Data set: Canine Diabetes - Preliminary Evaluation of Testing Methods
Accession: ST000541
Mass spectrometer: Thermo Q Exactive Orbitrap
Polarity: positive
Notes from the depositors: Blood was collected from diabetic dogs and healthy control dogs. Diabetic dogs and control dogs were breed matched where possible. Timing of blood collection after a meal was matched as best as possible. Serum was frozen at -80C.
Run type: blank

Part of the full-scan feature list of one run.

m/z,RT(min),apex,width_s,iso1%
77.998,8.34,1.7e5,3,-
163.045,8.34,1.2e5,115,-
137.132,8.35,2.0e5,4,-
88.076,8.35,2.4e5,5,-
82.019,8.35,1.1e5,5,-
95.044,8.36,2.1e5,1,-
249.243,8.36,1.1e5,17,28
209.114,8.38,4.4e5,4,11
73.532,8.38,1.4e5,4,-
169.122,8.38,2.0e5,7,-
151.111,8.38,1.1e5,4,-
79.018,8.38,3.7e5,3,-
150.127,8.39,1.6e5,4,15
168.109,8.39,1.8e5,2,16
172.133,8.40,2.4e5,13,11
235.093,8.40,1.5e5,7,-
194.115,8.40,5.0e5,13,11
77.998,8.41,1.6e5,3,-
273.166,8.42,3.9e5,4,16
83.517,8.42,2.5e5,6,-
251.185,8.42,2.7e5,4,-
88.076,8.43,2.6e5,3,-
79.018,8.44,4.0e5,8,-
77.998,8.44,1.5e5,2,-
153.578,8.44,1.4e5,2,30
82.518,8.44,8.5e4,4,-
224.185,8.44,7.0e4,6,-
145.122,8.44,4.4e5,2,10
133.065,8.44,2.1e5,2,-
123.040,8.44,1.1e5,207,-
101.925,8.44,6.7e4,5,-
186.018,8.45,1.9e5,320,-
90.548,8.46,1.1e5,30,-
128.107,8.46,7.3e4,18,-
357.235,8.47,6.8e4,2,-
82.518,8.48,8.4e4,2,-
229.140,8.48,2.9e5,8,11
73.532,8.48,1.3e5,2,-
397.175,8.48,6.8e4,2,-
207.159,8.49,2.8e5,7,12
238.114,8.49,9.5e4,2,-
83.517,8.49,2.5e5,1,-
221.609,8.49,8.8e4,4,29
437.274,8.49,6.8e4,2,-
73.532,8.50,1.4e5,2,-
459.255,8.50,7.9e4,2,-
77.999,8.50,1.6e5,3,-
91.504,8.50,1.0e5,9,-
77.998,8.52,1.7e5,3,-
83.517,8.52,2.0e5,1,-
82.019,8.52,1.2e5,3,-
88.076,8.53,2.4e5,5,4
74.060,8.53,4.5e5,26,-
363.237,8.53,1.7e5,2,22
83.517,8.54,2.4e5,1,-
79.018,8.55,3.6e5,1,-
95.044,8.55,2.4e5,7,-
83.517,8.55,2.5e5,1,-
90.507,8.55,2.2e5,31,-
90.009,8.55,1.0e5,22,-
277.068,8.55,7.2e4,3,-
148.553,8.56,7.9e4,3,-
99.014,8.56,3.0e5,8,-
157.086,8.56,2.9e5,4,-
73.532,8.56,1.4e5,3,-
175.096,8.56,1.3e5,3,-
88.509,8.56,1.1e5,9,-
77.999,8.57,1.5e5,2,-
90.550,8.57,9.1e4,6,-
168.565,8.57,1.2e5,3,-
88.509,8.58,1.1e5,1,-
79.018,8.59,3.2e5,1,-
83.517,8.59,2.4e5,3,-
102.141,8.60,6.5e4,2,-
73.532,8.61,1.5e5,3,-
90.548,8.61,1.0e5,22,-
102.006,8.62,3.0e5,12,-
77.998,8.62,1.5e5,1,-
91.504,8.62,9.1e4,3,-
267.156,8.63,6.6e4,2,-
90.507,8.64,2.0e5,2,-
82.518,8.64,7.9e4,3,-
79.018,8.64,3.3e5,3,-
363.237,8.64,2.7e5,2,18
73.532,8.64,1.5e5,2,-
201.096,8.64,6.9e4,1,-
83.517,8.64,2.5e5,3,-
221.609,8.64,1.5e5,2,29
88.509,8.65,9.9e4,5,-
185.023,8.65,4.4e5,254,-
79.018,8.66,3.4e5,2,-
77.999,8.66,1.6e5,5,-
149.045,8.66,7.1e4,5,-
171.005,8.67,1.6e5,319,-
212.118,8.68,4.5e5,2,14
95.044,8.68,2.3e5,5,-
88.509,8.68,1.1e5,7,-
164.558,8.68,1.8e5,2,14
91.504,8.68,9.1e4,2,-
230.091,8.68,6.8e4,2,-
